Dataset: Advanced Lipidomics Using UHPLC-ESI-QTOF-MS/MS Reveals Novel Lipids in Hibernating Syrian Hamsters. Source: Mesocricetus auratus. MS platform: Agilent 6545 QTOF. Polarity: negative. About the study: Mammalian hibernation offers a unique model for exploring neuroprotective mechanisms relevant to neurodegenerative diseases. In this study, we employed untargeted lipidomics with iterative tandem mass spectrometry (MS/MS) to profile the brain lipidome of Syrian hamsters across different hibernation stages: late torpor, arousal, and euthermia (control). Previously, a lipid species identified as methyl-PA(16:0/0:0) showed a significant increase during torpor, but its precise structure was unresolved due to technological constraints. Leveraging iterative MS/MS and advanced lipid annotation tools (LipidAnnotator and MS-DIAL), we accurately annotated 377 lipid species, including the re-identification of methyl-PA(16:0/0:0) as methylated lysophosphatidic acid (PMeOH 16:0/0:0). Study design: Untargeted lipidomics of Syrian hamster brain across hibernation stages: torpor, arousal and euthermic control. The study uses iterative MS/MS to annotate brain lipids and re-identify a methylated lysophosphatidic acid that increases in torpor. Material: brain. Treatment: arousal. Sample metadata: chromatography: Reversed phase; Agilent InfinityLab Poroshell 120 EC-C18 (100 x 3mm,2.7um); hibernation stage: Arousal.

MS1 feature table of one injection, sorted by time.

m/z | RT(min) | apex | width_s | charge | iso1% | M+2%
487.305 | 0.85 | 1.2e3 | 12 | 1 | 33 | 39
163.076 | 0.85 | 9.8e2 | 3 | - | - | -
377.232 | 0.85 | 9.5e2 | 6 | - | - | -
192.989 | 0.85 | 9.2e2 | 7 | - | - | -
217.086 | 0.85 | 7.9e2 | 6 | - | - | -
219.102 | 0.86 | 4.2e3 | 3 | - | - | -
177.091 | 0.86 | 2.0e3 | 2 | - | - | -
149.060 | 0.86 | 1.7e3 | 5 | - | - | -
430.972 | 0.86 | 1.0e3 | 3 | - | - | -
195.050 | 0.86 | 8.8e2 | 7 | - | - | -
323.129 | 0.86 | 8.7e2 | 2 | - | - | -
405.133 | 0.86 | 8.0e2 | 3 | - | - | -
214.145 | 0.87 | 4.6e3 | 2 | - | - | -
168.102 | 0.87 | 2.3e3 | 3 | - | - | -
374.221 | 0.87 | 1.5e3 | 11 | - | - | -
158.975 | 0.87 | 1.0e3 | 6 | - | - | -
229.144 | 0.87 | 8.4e2 | 3 | - | - | -
111.081 | 0.87 | 7.9e2 | 3 | - | - | -
273.112 | 0.87 | 7.6e2 | 5 | - | - | -
136.017 | 0.87 | 7.4e2 | 2 | - | - | -
187.134 | 0.88 | 1.8e3 | 3 | - | - | -
198.114 | 0.88 | 1.6e3 | 2 | - | - | -
353.232 | 0.88 | 1.2e3 | 5 | 1 | 30 | -
101.934 | 0.88 | 9.0e2 | 8 | - | - | -
207.102 | 0.88 | 8.6e2 | 7 | - | - | -
309.171 | 0.88 | 7.4e2 | 5 | - | - | -
151.995 | 0.89 | 3.2e3 | 23 | - | - | -
165.978 | 0.89 | 1.7e3 | 2 | - | - | -
333.076 | 0.89 | 9.0e2 | 6 | - | - | -
351.217 | 0.89 | 9.0e2 | 5 | - | - | -
293.175 | 0.90 | 5.1e3 | 3 | 1 | 20 | -
211.134 | 0.90 | 1.1e3 | 2 | - | - | -
221.154 | 0.90 | 8.8e2 | 2 | - | - | -
236.104 | 0.90 | 7.2e2 | 3 | - | - | -
168.042 | 0.90 | 1.1e3 | 18 | - | - | -
544.965 | 0.90 | 8.4e2 | 2 | - | - | -
368.976 | 0.90 | 7.6e2 | 2 | - | - | -
165.055 | 0.91 | 2.4e3 | 2 | - | - | -
373.143 | 0.91 | 8.3e2 | 4 | - | - | -
213.055 | 0.92 | 4.4e3 | 5 | 1 | 18 | -
197.061 | 0.92 | 1.3e3 | 2 | - | - | -
239.128 | 0.92 | 9.0e2 | 3 | - | - | -
152.992 | 0.94 | 5.7e3 | 24 | - | - | -
311.222 | 0.94 | 9.9e2 | 6 | - | - | -
368.093 | 0.94 | 9.3e2 | 2 | - | - | -
317.081 | 0.94 | 8.9e2 | 3 | - | - | -
152.035 | 0.95 | 1.5e3 | 4 | - | - | -
359.222 | 0.95 | 1.4e3 | 8 | - | - | -
143.107 | 0.95 | 1.0e3 | 5 | - | - | -
172.998 | 0.95 | 1.1e3 | 13 | - | - | -
357.208 | 0.95 | 7.6e2 | 7 | - | - | -
213.149 | 0.95 | 7.2e2 | 7 | - | - | -
249.149 | 0.96 | 4.3e3 | 4 | 1 | 14 | -
418.972 | 0.96 | 7.9e2 | 5 | - | - | -
247.044 | 0.97 | 1.3e3 | 3 | - | - | -
297.047 | 0.97 | 7.5e2 | 4 | - | - | -
115.004 | 0.98 | 5.4e3 | 34 | - | - | -
277.181 | 0.98 | 3.8e3 | 3 | 1 | 19 | -
154.062 | 0.98 | 3.5e3 | 19 | - | - | -
166.050 | 0.98 | 8.7e2 | 5 | - | - | -
335.222 | 0.99 | 1.4e3 | 3 | - | - | -
313.237 | 0.99 | 9.7e2 | 4 | - | - | -
255.196 | 0.99 | 7.2e2 | 6 | - | - | -
347.160 | 0.99 | 1.1e3 | 2 | - | - | -
514.324 | 1.01 | 1.3e3 | 16 | - | - | -
409.107 | 1.02 | 2.2e3 | 5 | 1 | 33 | -
173.104 | 1.02 | 1.4e3 | 24 | - | - | -
223.134 | 1.02 | 1.0e3 | 4 | - | - | -
223.027 | 1.03 | 1.9e3 | 4 | - | - | -
177.092 | 1.04 | 9.3e2 | 3 | - | - | -
131.082 | 1.04 | 1.0e3 | 22 | - | - | -
298.931 | 1.04 | 8.4e2 | 24 | - | - | -
239.062 | 1.05 | 1.3e3 | 4 | - | - | -
193.087 | 1.06 | 9.6e2 | 6 | - | - | -
401.240 | 1.06 | 9.0e2 | 21 | - | - | -
269.212 | 1.07 | 1.5e3 | 11 | - | - | -
271.227 | 1.07 | 1.0e3 | 6 | - | - | -
171.139 | 1.11 | 4.7e3 | 3 | 1 | 13 | -
341.211 | 1.13 | 1.0e3 | 4 | - | - | -
289.087 | 1.14 | 2.0e3 | 4 | - | - | -
263.164 | 1.15 | 9.9e2 | 3 | - | - | -
161.006 | 1.16 | 2.0e3 | 32 | - | - | -
295.227 | 1.16 | 1.7e3 | 6 | 1 | 28 | -
317.211 | 1.17 | 1.5e3 | 3 | - | - | -
319.227 | 1.18 | 5.5e3 | 4 | 1 | 25 | -
145.098 | 1.18 | 1.4e3 | 23 | - | - | -
265.147 | 1.24 | 3.2e3 | 4 | 1 | 13 | -
289.087 | 1.25 | 2.2e3 | 5 | 1 | 28 | -
297.153 | 1.26 | 1.2e3 | 7 | 1 | 28 | -
185.154 | 1.27 | 2.1e3 | 3 | - | - | -
307.191 | 1.28 | 8.0e2 | 4 | - | - | -
208.097 | 1.29 | 3.0e3 | 2 | - | - | -
216.978 | 1.31 | 8.9e2 | 22 | - | - | -
367.213 | 1.33 | 1.1e3 | 3 | - | - | -
297.243 | 1.37 | 3.6e3 | 4 | 1 | 19 | -
223.170 | 1.39 | 1.1e3 | 4 | - | - | -
309.173 | 1.40 | 1.5e3 | 4 | - | - | -
233.154 | 1.43 | 1.3e3 | 3 | - | - | -
317.212 | 1.43 | 1.3e3 | 4 | - | - | -
311.168 | 1.45 | 4.0e3 | 9 | - | - | -
